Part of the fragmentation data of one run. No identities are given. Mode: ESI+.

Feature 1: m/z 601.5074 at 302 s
140.987  370, 175.064  387, 198.977  370, 226.949  378, 229.016  361, 270.983  1000
290.008  454, 292.201  378, 294.129  361, 345.018  370, 393.254  613, 452.066  361
462.910  370, 469.824  378, 479.370  387, 484.796  462, 487.094  530, 491.792  361
505.580  470, 517.039  429, 535.089  412, 541.076  437, 546.910  378, 550.714  395
551.405  412, 577.523  395, 598.240  412, 599.217  378

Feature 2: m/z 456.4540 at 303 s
133.105  413, 183.054  381, 191.107  294, 207.174  357, 215.053  294, 217.165  310
220.125  318, 228.135  318, 233.194  437, 235.124  294, 236.154  318, 243.028  349
271.158  389, 273.019  318, 295.192  349, 370.095  397, 389.181  310, 389.212  1000
394.214  445, 399.665  508, 400.214  341, 407.905  326, 431.754  389, 437.125  365
451.787  397, 453.259  397, 454.298  310, 454.684  349

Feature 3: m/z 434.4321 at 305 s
121.064  452, 134.943  430, 155.098  408, 177.110  452, 184.076  570, 199.123  548
218.004  570, 221.138  387, 245.101  419, 265.166  408, 350.881  484, 351.097  387
351.127  613, 352.132  570, 356.945  441, 365.109  624, 367.721  505, 369.140  1000
387.235  452, 390.166  516, 390.248  473, 400.683  484, 403.692  613, 405.173  688
421.054  462, 428.181  763, 431.750  473, 432.229  613

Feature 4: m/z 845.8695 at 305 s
226.958  787, 357.156  672, 387.815  853, 390.826  590, 406.989  754, 439.149  590
459.452  721, 474.268  1000, 569.868  721, 595.317  656, 615.202  607, 626.108  574
645.035  623, 649.738  590, 702.372  590, 713.065  574, 714.846  623, 716.757  656
735.950  590, 747.787  770, 769.943  607, 776.949  770, 800.616  656, 808.025  656
842.342  721, 844.174  574

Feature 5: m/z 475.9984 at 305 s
144.075  331, 229.100  297, 243.113  262, 254.136  291, 262.125  337, 298.163  273
351.133  634, 353.132  279, 360.923  308, 369.137  843, 384.835  297, 387.148  1000
389.151  314, 392.153  355, 395.233  279, 400.173  273, 405.156  331, 410.169  843
411.166  285, 411.224  378, 412.223  326, 425.164  273, 428.183  337, 437.666  320
458.808  279, 467.286  273, 467.794  302, 468.305  407

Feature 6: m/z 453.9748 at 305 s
119.080  467, 135.079  587, 155.098  667, 164.028  640, 165.090  493, 166.941  480
177.108  480, 178.979  493, 191.108  733, 199.120  507, 221.135  667, 276.161  493
278.215  760, 317.151  600, 372.914  654, 380.320  507, 385.401  747, 389.215  520
400.229  533, 410.164  640, 423.180  560, 427.296  587, 432.672  587, 445.277  1000
445.780  614, 446.796  573, 451.253  520, 452.276  493

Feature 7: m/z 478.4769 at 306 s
149.069  677, 177.107  600, 190.118  567, 210.114  533, 232.128  644, 243.124  622
254.133  577, 276.154  677, 332.176  522, 348.221  600, 356.325  522, 392.151  622
393.154  755, 410.163  1000, 411.228  955, 427.156  600, 429.227  589, 431.253  589
434.051  555, 435.358  555, 440.175  600, 446.043  611, 453.263  555, 454.229  533
468.285  567, 473.670  611, 475.809  777, 476.312  889

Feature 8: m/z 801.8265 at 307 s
174.015  771, 187.079  514, 226.949  500, 303.023  757, 357.154  871, 373.109  500
390.980  843, 425.135  629, 475.069  557, 495.535  614, 549.952  657, 562.784  671
580.208  500, 596.837  571, 601.274  414, 667.395  571, 669.243  1000, 675.227  571
677.188  557, 677.944  614, 682.984  614, 689.061  371, 692.948  586, 694.892  500
699.726  500, 736.101  500, 759.215  414, 760.788  586

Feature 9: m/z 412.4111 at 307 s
139.065  907, 199.117  926, 209.112  833, 210.900  778, 215.931  685, 233.187  741
237.145  852, 243.149  685, 260.877  815, 278.092  796, 303.235  815, 304.265  666
306.922  759, 310.916  685, 335.131  666, 352.138  704, 357.144  852, 365.112  815
367.255  982, 371.183  648, 372.155  537, 377.198  833, 393.194  648, 394.149  759
405.183  833, 406.202  796, 409.775  1000, 410.114  759

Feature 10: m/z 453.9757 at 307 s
105.066  402, 121.064  439, 133.082  402, 158.051  533, 166.086  420, 177.111  383
226.137  551, 232.134  402, 234.197  393, 278.222  383, 282.182  420, 304.206  636
358.153  505, 359.970  458, 363.107  467, 363.911  514, 387.157  430, 388.160  533
389.207  1000, 411.178  710, 423.170  402, 424.220  458, 428.234  383, 431.245  420
432.246  570, 440.046  439, 445.282  851, 451.358  393

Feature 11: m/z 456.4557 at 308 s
95.080  284, 133.082  324, 135.091  358, 144.070  312, 146.089  295, 166.087  335
199.122  335, 210.126  284, 214.964  278, 243.148  557, 251.134  295, 314.167  318
317.913  307, 389.219  625, 400.746  358, 412.252  284, 412.385  347, 419.047  295
425.196  312, 433.810  318, 442.872  318, 445.275  352, 445.768  914, 453.252  835
453.762  903, 453.789  1000, 454.048  290, 454.765  563

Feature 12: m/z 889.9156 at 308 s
226.952  809, 235.145  618, 337.123  515, 346.033  574, 353.263  530, 416.042  559
419.210  559, 438.219  544, 487.086  368, 552.914  780, 562.085  780, 601.254  633
640.360  471, 656.332  544, 753.046  515, 755.259  574, 770.290  515, 788.332  1000
799.663  559, 841.579  633, 862.957  603, 887.587  633, 887.848  574, 888.382  515

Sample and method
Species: Cyanobacteria
Instrument: maXis
Preparation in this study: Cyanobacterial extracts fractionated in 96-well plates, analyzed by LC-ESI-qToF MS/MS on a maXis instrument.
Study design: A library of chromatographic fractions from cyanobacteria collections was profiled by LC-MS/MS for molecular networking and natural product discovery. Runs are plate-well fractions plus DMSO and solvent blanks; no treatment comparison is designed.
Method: LC-ESI-qToF MS/MS, maXis
Dataset: Cyanobacteria
